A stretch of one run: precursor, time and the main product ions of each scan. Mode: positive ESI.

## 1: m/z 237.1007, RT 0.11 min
|mz|INTENSITY|
|:-:|:-:|
|54.9864|7|
|88.1086|22|
|96.9942|4|
|98.9710|100|
|99.0075|5|
|157.0470|6|
|158.9886|32|
|159.0250|67|
|159.0622|10|
|219.0414|10|
|219.0801|13|
|237.1033|25|

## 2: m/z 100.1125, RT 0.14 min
|mz|INTENSITY|
|:-:|:-:|
|55.0548|100|
|83.0831|83|

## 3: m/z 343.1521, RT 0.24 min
|mz|INTENSITY|
|:-:|:-:|
|88.1096|35|
|100.1082|24|
|102.9611|14|
|105.0290|23|
|162.9817|15|
|163.0677|100|
|222.8738|33|
|222.9829|40|
|223.0526|14|
|238.9005|47|
|256.1520|49|
|282.9602|98|
|283.0049|22|
|283.0331|29|

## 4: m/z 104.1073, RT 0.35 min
|mz|INTENSITY|
|:-:|:-:|
|58.0657|23|
|59.0728|2|
|60.0812|34|
|104.1041|100|

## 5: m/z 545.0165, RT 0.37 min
|mz|INTENSITY|
|:-:|:-:|
|135.0028|37|
|186.9990|6|
|217.0827|13|
|268.9979|15|
|299.0071|90|
|299.0850|6|
|320.9305|5|
|381.0112|6|
|381.0903|5|
|402.9900|8|
|433.0004|8|
|463.0174|39|
|484.9277|5|
|545.0172|100|

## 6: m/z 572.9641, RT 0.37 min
|mz|INTENSITY|
|:-:|:-:|
|104.9895|7|
|186.9919|14|
|244.9490|9|
|244.9561|27|
|268.9977|40|
|408.9587|53|
|408.9799|8|
|409.1558|18|
|490.9662|47|
|491.1419|26|
|491.1881|9|
|494.9622|11|
|512.9287|35|
|572.9695|100|

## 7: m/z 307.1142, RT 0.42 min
|mz|INTENSITY|
|:-:|:-:|
|98.9756|5|
|104.9933|4|
|164.9227|4|
|169.0651|4|
|187.0292|15|
|202.9634|3|
|225.1085|5|
|246.9663|5|
|246.9998|6|
|247.0755|5|
|263.0217|12|
|265.1170|3|
|289.1161|3|
|307.1165|100|

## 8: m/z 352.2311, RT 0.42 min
|mz|INTENSITY|
|:-:|:-:|
|88.1125|5|
|147.0438|7|
|249.1971|8|
|270.0015|11|
|279.0886|10|
|292.1981|23|
|299.1083|5|
|317.1187|12|
|334.1676|9|
|335.1015|7|
|335.1302|18|
|335.1482|7|
|335.2126|5|
|352.2327|100|

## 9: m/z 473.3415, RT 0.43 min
|mz|INTENSITY|
|:-:|:-:|
|59.0629|3|
|86.0961|3|
|87.0576|2|
|87.0938|4|
|88.1162|4|
|105.0734|3|
|303.0444|1|
|347.1129|2|
|353.0216|1|
|369.1095|2|
|413.2841|5|
|455.2479|3|
|456.1860|5|
|473.3414|100|

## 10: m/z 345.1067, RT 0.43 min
|mz|INTENSITY|
|:-:|:-:|
|88.1176|7|
|102.1314|21|
|104.9952|11|
|153.0660|12|
|164.9147|8|
|181.0558|11|
|262.9848|54|
|263.0111|13|
|266.9149|33|
|285.0985|23|
|310.1522|10|
|328.0169|28|
|328.0750|100|
|328.2061|18|

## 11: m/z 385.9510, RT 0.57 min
|mz|INTENSITY|
|:-:|:-:|
|88.1109|100|
|119.0486|20|
|131.0894|10|
|147.0490|22|
|249.1128|43|
|266.1534|44|
|307.8516|32|
|326.1610|29|
|333.2503|66|
|369.1271|52|

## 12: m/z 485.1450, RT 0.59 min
|mz|INTENSITY|
|:-:|:-:|
|99.0930|9|
|124.9864|2|
|124.9949|1|
|185.0132|5|
|336.9450|2|
|362.9199|5|
|364.8942|2|
|365.0950|1|
|365.1207|2|
|380.9167|2|
|424.8992|3|
|425.1253|32|
|485.1465|100|

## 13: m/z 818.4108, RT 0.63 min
|mz|INTENSITY|
|:-:|:-:|
|119.0852|12|
|135.0816|4|
|387.1758|25|
|404.2046|15|
|415.2110|100|
|432.2350|51|
|818.4140|43|

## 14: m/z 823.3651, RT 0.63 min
|mz|INTENSITY|
|:-:|:-:|
|409.1610|26|
|437.1919|100|
|823.3644|34|

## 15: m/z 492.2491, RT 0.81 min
|mz|INTENSITY|
|:-:|:-:|
|88.1134|50|
|102.1281|26|
|251.0484|37|
|281.0536|4|
|307.1084|36|
|363.1732|71|
|371.8927|5|
|419.2333|47|
|457.2511|5|
|474.2717|5|
|475.2971|100|
|492.2437|45|

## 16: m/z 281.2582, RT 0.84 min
|mz|INTENSITY|
|:-:|:-:|
|98.9751|15|
|100.9741|9|
|113.0719|6|
|150.0291|4|
|159.0006|4|
|159.0323|9|
|160.9975|8|
|161.0343|9|
|221.0598|4|
|221.0928|6|
|248.9884|6|
|264.1425|4|
|265.0213|4|
|281.2584|100|

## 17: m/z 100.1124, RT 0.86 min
|mz|INTENSITY|
|:-:|:-:|
|53.0427|5|
|55.0576|100|
|83.0878|83|
|100.1146|83|

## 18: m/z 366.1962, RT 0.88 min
|mz|INTENSITY|
|:-:|:-:|
|88.1129|25|
|201.0411|9|
|201.0551|5|
|223.1039|6|
|279.0920|100|
|306.1551|8|
|366.2003|34|

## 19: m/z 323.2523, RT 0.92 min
|mz|INTENSITY|
|:-:|:-:|
|88.1135|3|
|98.9741|4|
|104.9929|12|
|157.0516|4|
|159.0278|3|
|181.0108|5|
|218.9393|4|
|219.0882|5|
|222.1297|6|
|262.9846|50|
|263.0291|4|
|263.0812|6|
|263.2099|4|
|323.2488|100|

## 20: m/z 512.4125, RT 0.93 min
|mz|INTENSITY|
|:-:|:-:|
|89.0630|10|
|133.0836|14|
|177.1083|8|
|239.1511|2|
|327.2035|40|
|327.2270|8|
|495.3893|8|
|512.4136|100|

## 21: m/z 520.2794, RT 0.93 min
|mz|INTENSITY|
|:-:|:-:|
|88.1138|38|
|336.9260|7|
|399.9328|5|
|503.2129|8|
|520.2867|100|

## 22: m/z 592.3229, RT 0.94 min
|mz|INTENSITY|
|:-:|:-:|
|88.1135|26|
|495.3946|5|
|512.4172|22|
|592.3263|100|

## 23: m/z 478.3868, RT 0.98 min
|mz|INTENSITY|
|:-:|:-:|
|88.1138|100|
|119.0861|21|
|277.1575|4|
|357.9813|7|
|371.0918|5|
|418.1926|5|
|433.1819|53|
|461.3200|4|
|478.3916|75|

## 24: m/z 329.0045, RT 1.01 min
|mz|INTENSITY|
|:-:|:-:|
|80.9755|9|
|98.9852|80|
|162.9312|5|
|174.9915|46|
|176.9901|20|
|251.0040|27|
|252.9973|40|
|329.0041|100|

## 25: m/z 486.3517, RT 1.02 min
|mz|INTENSITY|
|:-:|:-:|
|83.0939|4|
|88.1148|46|
|100.1127|73|
|105.0685|7|
|261.9528|4|
|267.1224|4|
|338.9699|4|
|365.1490|10|
|387.1753|27|
|399.2608|5|
|426.0637|4|
|469.1983|4|
|469.2870|10|
|486.3541|100|

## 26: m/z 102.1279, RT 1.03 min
|mz|INTENSITY|
|:-:|:-:|
|60.0480|59|
|60.0844|27|
|102.1296|100|

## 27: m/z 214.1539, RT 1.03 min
|mz|INTENSITY|
|:-:|:-:|
|85.0414|27|
|88.1137|12|
|113.0345|33|
|127.0858|16|
|155.0839|69|
|172.1326|8|
|197.1300|93|
|214.1577|100|

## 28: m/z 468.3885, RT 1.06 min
|mz|INTENSITY|
|:-:|:-:|
|89.0608|3|
|100.1074|3|
|133.0865|6|
|177.1108|8|
|239.1496|2|
|283.1746|51|
|451.3607|17|
|468.3858|100|

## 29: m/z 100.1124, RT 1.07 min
|mz|INTENSITY|
|:-:|:-:|
|55.0577|100|
|83.0873|74|
|100.1141|89|

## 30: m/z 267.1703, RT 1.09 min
|mz|INTENSITY|
|:-:|:-:|
|80.9745|7|
|98.9856|100|
|146.9867|15|
|155.0355|6|
|155.0473|23|
|184.1894|4|
|207.0458|8|
|211.1093|43|

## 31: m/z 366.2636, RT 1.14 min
|mz|INTENSITY|
|:-:|:-:|
|88.1131|100|
|279.0941|37|
|366.2662|24|

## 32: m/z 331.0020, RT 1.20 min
|mz|INTENSITY|
|:-:|:-:|
|91.0544|17|
|92.0558|4|
|98.9854|55|
|149.0225|17|
|150.0284|8|
|174.9892|4|
|176.9941|28|
|210.9897|13|
|252.9913|31|
|254.9849|7|
|254.9985|24|
|314.1472|100|

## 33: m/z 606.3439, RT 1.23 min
|mz|INTENSITY|
|:-:|:-:|
|59.0646|1|
|74.0988|3|
|88.1129|20|
|397.2091|1|
|526.4321|2|
|546.0927|3|
|571.2819|7|
|571.3106|2|
|606.3360|100|

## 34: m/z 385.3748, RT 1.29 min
|mz|INTENSITY|
|:-:|:-:|
|59.0639|36|
|88.1137|100|
|100.1102|6|
|158.9958|14|
|324.9559|5|
|367.3438|21|
|368.3765|5|
|385.3731|57|

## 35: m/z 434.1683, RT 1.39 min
|mz|INTENSITY|
|:-:|:-:|
|88.1164|10|
|100.1098|5|
|149.0428|5|
|207.0315|6|
|223.0585|9|
|281.0504|12|
|297.0794|12|
|314.0040|10|
|371.9294|7|
|373.9361|12|
|389.1032|13|
|389.1198|11|
|399.2473|5|
|434.1694|100|

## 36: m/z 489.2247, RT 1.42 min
|mz|INTENSITY|
|:-:|:-:|
|100.1139|16|
|101.1166|2|
|105.0731|33|
|105.0859|4|
|119.0503|16|
|262.9146|7|
|281.0187|2|
|369.1643|10|
|410.8723|8|
|428.9565|3|
|429.1085|3|
|489.2218|100|

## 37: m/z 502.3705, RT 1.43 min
|mz|INTENSITY|
|:-:|:-:|
|88.1134|3|
|89.0629|4|
|121.0664|4|
|133.0875|8|
|209.1149|3|
|247.2059|5|
|291.2333|7|
|359.2048|16|
|442.2281|2|
|460.2644|2|
|484.2822|2|
|485.3417|38|
|485.3636|11|
|502.3738|100|

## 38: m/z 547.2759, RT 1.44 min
|mz|INTENSITY|
|:-:|:-:|
|59.0625|14|
|119.0956|1|
|133.0856|4|
|336.2722|3|
|404.2409|5|
|421.0161|3|
|442.9437|2|
|486.9586|3|
|487.2202|3|
|530.3812|30|
|547.2726|100|

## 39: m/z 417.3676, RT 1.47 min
|mz|INTENSITY|
|:-:|:-:|
|88.1138|100|
|89.1175|14|
|139.1163|5|
|335.1144|7|
|335.1286|8|
|335.1436|5|
|356.9444|6|
|356.9734|4|
|400.2547|15|
|417.3687|76|

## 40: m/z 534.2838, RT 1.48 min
|mz|INTENSITY|
|:-:|:-:|
|105.0680|7|
|105.0753|3|
|161.0945|18|
|203.1041|6|
|249.1011|6|
|249.1145|3|
|281.0490|10|
|369.1670|11|
|427.0886|5|
|429.2395|3|
|473.9216|6|
|489.2239|49|
|517.1805|6|
|534.2791|100|

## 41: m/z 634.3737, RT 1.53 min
|mz|INTENSITY|
|:-:|:-:|
|88.1122|13|
|133.0873|1|
|247.2063|1|
|291.2379|1|
|427.1658|1|
|537.4138|2|
|547.2623|1|
|554.4595|6|
|574.1514|2|
|574.2211|2|
|599.2039|2|
|617.4241|5|
|632.3441|1|
|634.3713|100|

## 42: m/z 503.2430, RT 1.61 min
|mz|INTENSITY|
|:-:|:-:|
|105.0702|20|
|119.0880|16|
|249.1105|6|
|262.9865|3|
|296.9924|3|
|323.2176|3|
|323.2313|6|
|338.9063|4|
|338.9644|6|
|369.1698|7|
|382.8757|6|
|420.9460|4|
|420.9727|12|
|503.2376|100|

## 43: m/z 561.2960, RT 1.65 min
|mz|INTENSITY|
|:-:|:-:|
|59.0624|12|
|378.8476|1|
|378.9211|1|
|423.0819|2|
|440.9717|1|
|456.9859|1|
|499.2097|7|
|500.9441|1|
|500.9811|3|
|501.1035|1|
|501.1593|3|
|529.2099|1|
|544.3959|1|
|561.2965|100|

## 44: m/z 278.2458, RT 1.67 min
|mz|INTENSITY|
|:-:|:-:|
|67.0566|5|
|81.0713|4|
|98.9757|41|
|157.9725|4|
|158.0123|100|
|218.0335|7|
|218.0712|12|
|243.2093|6|
|261.2226|12|
|261.2530|5|
|278.2480|34|

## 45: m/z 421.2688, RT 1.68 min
|mz|INTENSITY|
|:-:|:-:|
|113.0002|23|
|169.0255|85|
|198.9588|13|
|240.9859|12|
|256.9648|24|
|256.9975|46|
|262.9799|10|
|298.9159|10|
|300.9099|8|
|300.9949|18|
|326.0422|10|
|338.9664|50|
|402.9290|8|
|421.2704|100|

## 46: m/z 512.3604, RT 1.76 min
|mz|INTENSITY|
|:-:|:-:|
|89.0617|2|
|133.0859|6|
|177.1126|2|
|184.0730|38|
|185.0763|16|
|186.0776|12|
|327.2025|25|
|494.3468|3|
|495.3919|5|
|512.3618|100|

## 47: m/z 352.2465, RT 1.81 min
|mz|INTENSITY|
|:-:|:-:|
|81.0197|14|
|88.1129|5|
|94.0265|6|
|150.0880|9|
|165.1126|45|
|180.0991|7|
|193.1084|8|
|194.1155|69|
|210.1104|10|
|231.9212|6|
|279.0926|9|
|306.2382|17|
|335.2874|24|
|352.2439|100|

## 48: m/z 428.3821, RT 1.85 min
|mz|INTENSITY|
|:-:|:-:|
|59.0627|35|
|88.1127|32|
|100.1142|19|
|102.1292|31|
|165.0933|3|
|271.1465|10|
|324.0239|2|
|368.1962|2|
|411.1769|13|
|411.3123|6|
|428.3857|100|

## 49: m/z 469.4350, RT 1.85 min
|mz|INTENSITY|
|:-:|:-:|
|59.0686|8|
|88.1135|5|
|89.0606|23|
|100.1136|52|
|128.1413|5|
|133.0855|17|
|134.0895|8|
|177.1084|8|
|283.1744|63|
|284.1794|45|
|328.2755|8|
|336.3208|11|
|452.3695|51|
|469.4358|100|

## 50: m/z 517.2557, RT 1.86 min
|mz|INTENSITY|
|:-:|:-:|
|104.1098|3|
|105.1094|6|
|119.0885|27|
|243.1000|4|
|350.8715|5|
|374.9297|6|
|383.1858|4|
|389.9873|7|
|434.2424|7|
|456.9389|8|
|458.2962|44|
|466.0555|15|
|482.0923|20|
|517.2569|100|

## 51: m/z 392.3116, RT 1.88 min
|mz|INTENSITY|
|:-:|:-:|
|57.0721|5|
|88.1125|4|
|149.0240|66|
|150.0270|32|
|167.0325|11|
|221.1837|4|
|262.1785|27|
|271.9394|59|
|276.1933|10|
|280.1596|6|
|331.9963|7|
|332.0040|6|
|374.3021|4|
|392.3102|100|

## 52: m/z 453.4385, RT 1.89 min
|mz|INTENSITY|
|:-:|:-:|
|100.1129|57|
|102.1294|3|
|151.0969|5|
|239.1487|18|
|240.1483|14|
|319.3009|4|
|333.1335|19|
|333.1491|4|
|336.3284|46|
|435.2980|9|
|435.3444|14|
|453.4446|100|

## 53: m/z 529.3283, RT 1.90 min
|mz|INTENSITY|
|:-:|:-:|
|104.1081|9|
|136.9292|1|
|162.9441|2|
|240.0965|1|
|309.2098|1|
|316.9526|2|
|327.2906|4|
|433.2031|4|
|445.2015|3|
|489.2282|2|
|492.2811|3|
|492.3461|12|
|499.7871|5|
|529.3292|100|

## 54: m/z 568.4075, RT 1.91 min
|mz|INTENSITY|
|:-:|:-:|
|184.0736|12|
|492.3443|7|
|510.3556|100|
|568.4089|14|

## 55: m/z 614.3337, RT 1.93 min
|mz|INTENSITY|
|:-:|:-:|
|104.1093|5|
|451.2152|19|
|473.2632|39|
|511.2320|4|
|532.3372|100|
|554.3041|6|
|554.3284|9|
|614.3347|78|

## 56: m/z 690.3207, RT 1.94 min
|mz|INTENSITY|
|:-:|:-:|
|262.0817|7|
|527.1992|26|
|630.3067|100|
|690.3245|12|

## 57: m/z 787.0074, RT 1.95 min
|mz|INTENSITY|
|:-:|:-:|
|473.2631|24|
|532.3364|100|
|787.0109|21|

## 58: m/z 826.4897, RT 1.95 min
|mz|INTENSITY|
|:-:|:-:|
|104.1081|7|
|473.2618|37|
|532.3365|100|
|533.3326|4|
|533.3533|6|
|611.3032|5|
|661.1501|4|
|663.1586|4|
|730.2302|4|
|766.2369|6|
|766.3190|8|
|795.4991|14|
|808.4788|5|
|826.4814|64|

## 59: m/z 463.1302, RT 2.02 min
|mz|INTENSITY|
|:-:|:-:|
|149.0449|10|
|167.0564|4|
|207.0321|40|
|223.0632|59|
|265.0240|9|
|266.9982|15|
|281.0516|100|
|297.0812|38|
|355.0659|27|
|371.1036|29|
|429.0922|5|
|445.1194|10|
|463.1309|21|

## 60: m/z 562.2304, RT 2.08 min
|mz|INTENSITY|
|:-:|:-:|
|83.0876|4|
|100.1129|41|
|502.1089|2|
|562.2355|100|

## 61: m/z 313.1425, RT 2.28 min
|mz|INTENSITY|
|:-:|:-:|
|91.0550|75|
|121.0283|4|
|149.0232|100|
|205.0865|31|
|239.0693|7|

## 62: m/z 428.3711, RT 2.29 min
|mz|INTENSITY|
|:-:|:-:|
|88.1138|21|
|100.1139|14|
|102.1286|20|
|309.2791|53|
|325.3296|4|
|428.3745|100|

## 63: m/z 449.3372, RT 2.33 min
|mz|INTENSITY|
|:-:|:-:|
|59.0638|40|
|88.1116|5|
|266.8996|2|
|329.0768|7|
|368.3409|2|
|389.0324|22|
|389.1432|7|
|415.0360|8|
|431.3135|10|
|449.3345|100|

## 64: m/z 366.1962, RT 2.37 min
|mz|INTENSITY|
|:-:|:-:|
|88.1141|33|
|201.0469|13|
|279.0935|100|
|349.1914|5|
|349.2918|6|
|366.1957|39|

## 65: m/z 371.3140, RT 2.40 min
|mz|INTENSITY|
|:-:|:-:|
|59.0627|100|
|88.1140|49|
|100.1183|15|
|102.1314|12|
|129.0560|41|
|241.1793|16|
|266.9987|25|
|267.0625|15|
|280.0195|6|
|284.1668|12|
|284.2013|6|
|354.3427|7|
|355.0679|15|
|371.3178|71|

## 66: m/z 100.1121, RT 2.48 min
|mz|INTENSITY|
|:-:|:-:|
|53.0417|5|
|55.0572|100|
|83.0872|81|
|100.1140|88|

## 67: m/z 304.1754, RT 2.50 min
|mz|INTENSITY|
|:-:|:-:|
|69.0362|6|
|113.0599|100|
|167.1092|4|
|183.0330|4|
|183.9564|20|
|183.9882|6|
|244.0000|12|
|287.1430|15|
|287.1608|8|
|287.2243|6|
|304.1799|56|

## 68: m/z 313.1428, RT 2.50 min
|mz|INTENSITY|
|:-:|:-:|
|91.0559|90|
|121.0280|4|
|149.0228|100|
|205.0878|37|
|234.9019|4|
|239.0583|6|
|296.2127|5|
|313.1437|49|

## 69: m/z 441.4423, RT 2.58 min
|mz|INTENSITY|
|:-:|:-:|
|88.1142|66|
|100.1097|4|
|321.2090|10|
|381.0901|4|
|381.1177|4|
|381.2734|3|
|383.3169|4|
|406.3381|3|
|424.2717|3|
|441.4401|100|

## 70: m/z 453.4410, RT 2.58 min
|mz|INTENSITY|
|:-:|:-:|
|100.1137|49|
|239.1492|9|
|240.1455|4|
|333.1351|6|
|336.3241|6|
|337.3098|5|
|349.2052|4|
|354.3415|34|
|358.0407|11|
|393.2944|6|
|400.3218|6|
|418.3307|9|
|436.3664|31|
|453.4428|100|

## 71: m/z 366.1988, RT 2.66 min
|mz|INTENSITY|
|:-:|:-:|
|88.1138|38|
|201.0473|19|
|279.0919|100|
|366.1981|43|

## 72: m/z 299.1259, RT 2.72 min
|mz|INTENSITY|
|:-:|:-:|
|59.0611|4|
|96.9511|12|
|111.0846|4|
|130.9387|84|
|180.9782|11|
|186.9996|88|
|212.1367|11|
|238.9781|6|
|243.0649|34|
|247.2428|8|
|265.2587|13|
|280.9204|6|
|282.2792|100|
|299.1251|58|

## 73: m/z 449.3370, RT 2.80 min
|mz|INTENSITY|
|:-:|:-:|
|59.0630|50|
|127.0840|3|
|196.9606|2|
|238.9538|3|
|239.1393|3|
|326.9221|7|
|344.9565|7|
|350.1838|5|
|389.0076|4|
|389.1677|3|
|449.3347|100|

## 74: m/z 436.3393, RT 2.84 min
|mz|INTENSITY|
|:-:|:-:|
|59.0614|4|
|88.1142|11|
|149.0247|100|
|167.0342|13|
|169.9055|11|
|213.9358|8|
|263.0676|7|
|271.9715|9|
|271.9840|8|
|316.0592|7|
|391.2834|84|
|419.2610|5|
|419.3323|49|
|436.3398|99|

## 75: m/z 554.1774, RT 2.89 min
|mz|INTENSITY|
|:-:|:-:|
|207.0319|12|
|223.0631|27|
|266.9980|24|
|281.0500|25|
|297.0818|5|
|355.0698|76|
|371.1010|100|
|519.1376|5|
|537.1478|9|
|554.1752|27|

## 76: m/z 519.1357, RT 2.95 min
|mz|INTENSITY|
|:-:|:-:|
|133.9835|17|
|147.0604|33|
|147.0702|4|
|281.0296|18|
|281.0591|100|
|341.0190|13|
|415.0385|22|
|458.9211|23|

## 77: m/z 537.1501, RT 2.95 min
|mz|INTENSITY|
|:-:|:-:|
|207.0276|10|
|223.0640|9|
|267.0013|37|
|281.0508|38|
|282.0451|18|
|355.0712|88|
|371.0974|100|
|396.8625|7|
|416.9947|9|
|429.0912|9|
|430.9233|10|
|474.8384|10|
|519.1331|5|
|520.1466|18|

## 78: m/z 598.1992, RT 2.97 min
|mz|INTENSITY|
|:-:|:-:|
|59.0626|23|
|60.0781|2|
|281.0509|2|
|371.1047|2|
|477.8249|3|
|478.3449|5|
|563.1447|7|
|598.1993|100|

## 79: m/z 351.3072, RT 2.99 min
|mz|INTENSITY|
|:-:|:-:|
|127.0890|2|
|205.0740|5|
|291.0482|5|
|351.3087|100|

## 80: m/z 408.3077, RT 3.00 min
|mz|INTENSITY|
|:-:|:-:|
|81.0193|10|
|149.0235|34|
|167.0347|9|
|178.1231|8|
|206.1526|8|
|220.1662|7|
|221.1758|57|
|250.1769|79|
|266.1712|32|
|279.1566|8|
|362.3050|17|
|391.2885|27|
|406.2937|22|
|408.3076|100|

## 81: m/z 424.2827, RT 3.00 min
|mz|INTENSITY|
|:-:|:-:|
|89.0650|4|
|133.0872|6|
|177.1088|4|
|195.1142|9|
|214.9888|4|
|237.1461|43|
|239.1475|53|
|266.1602|11|
|407.3337|16|
|422.2639|27|
|424.2829|100|

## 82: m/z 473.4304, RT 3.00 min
|mz|INTENSITY|
|:-:|:-:|
|88.0782|4|
|88.1135|96|
|413.2658|6|
|473.4277|100|

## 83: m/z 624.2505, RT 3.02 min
|mz|INTENSITY|
|:-:|:-:|
|88.0793|6|
|88.1141|45|
|564.2614|9|
|624.2451|100|

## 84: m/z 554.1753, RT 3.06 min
|mz|INTENSITY|
|:-:|:-:|
|207.0321|11|
|223.0633|24|
|266.9986|20|
|281.0511|23|
|297.0820|5|
|355.0694|71|
|371.1006|100|
|519.1384|5|
|537.1496|9|
|554.1757|28|

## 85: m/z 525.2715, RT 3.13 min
|mz|INTENSITY|
|:-:|:-:|
|213.0043|5|
|391.2126|18|
|465.2500|100|
|525.2696|41|

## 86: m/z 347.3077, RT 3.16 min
|mz|INTENSITY|
|:-:|:-:|
|88.1168|18|
|98.9853|27|
|176.9861|26|
|227.0058|17|
|252.0031|6|
|252.9090|6|
|253.2492|31|
|255.2615|31|
|312.9285|27|
|327.2911|35|
|329.2890|65|
|329.3020|100|
|330.0093|84|
|330.0282|14|

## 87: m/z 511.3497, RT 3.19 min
|mz|INTENSITY|
|:-:|:-:|
|59.0621|16|
|100.1079|3|
|179.0189|3|
|184.0707|12|
|368.2817|8|
|415.2684|2|
|451.2667|13|
|451.2896|8|
|451.3037|2|
|511.3531|100|

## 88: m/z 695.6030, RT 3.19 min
|mz|INTENSITY|
|:-:|:-:|
|350.3139|5|
|351.3088|100|
|580.5382|11|
|695.5961|25|

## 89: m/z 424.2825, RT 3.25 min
|mz|INTENSITY|
|:-:|:-:|
|96.9929|3|
|133.0871|18|
|237.1512|39|
|239.1506|53|
|266.1502|17|
|325.2829|5|
|364.0388|3|
|407.3259|14|
|407.3433|9|
|424.2826|100|

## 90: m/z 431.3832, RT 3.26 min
|mz|INTENSITY|
|:-:|:-:|
|102.1275|2|
|149.1340|3|
|163.1512|2|
|175.1496|3|
|181.1530|3|
|209.1467|4|
|226.1725|2|
|227.1542|3|
|228.1967|18|
|244.1882|12|
|244.2492|3|
|357.1574|4|
|414.2273|4|
|431.3820|100|

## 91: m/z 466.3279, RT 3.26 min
|mz|INTENSITY|
|:-:|:-:|
|100.1160|3|
|169.0296|12|
|208.0368|2|
|209.0319|20|
|223.0651|25|
|225.0595|17|
|225.0659|7|
|343.0152|9|
|343.0295|3|
|431.0859|19|
|431.1020|10|
|449.0984|7|
|466.3213|100|

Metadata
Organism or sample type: Rattus norvegicus
Study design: Plasma metabolomics of rats selected for high or low response to training (HRT, LRT) or high or low intrinsic running capacity (HCR, LCR). Aged rats were trained or left untrained, and young, mature and old animals were compared.
Method: RP LC-QTOF
Material: lipid standards
Project: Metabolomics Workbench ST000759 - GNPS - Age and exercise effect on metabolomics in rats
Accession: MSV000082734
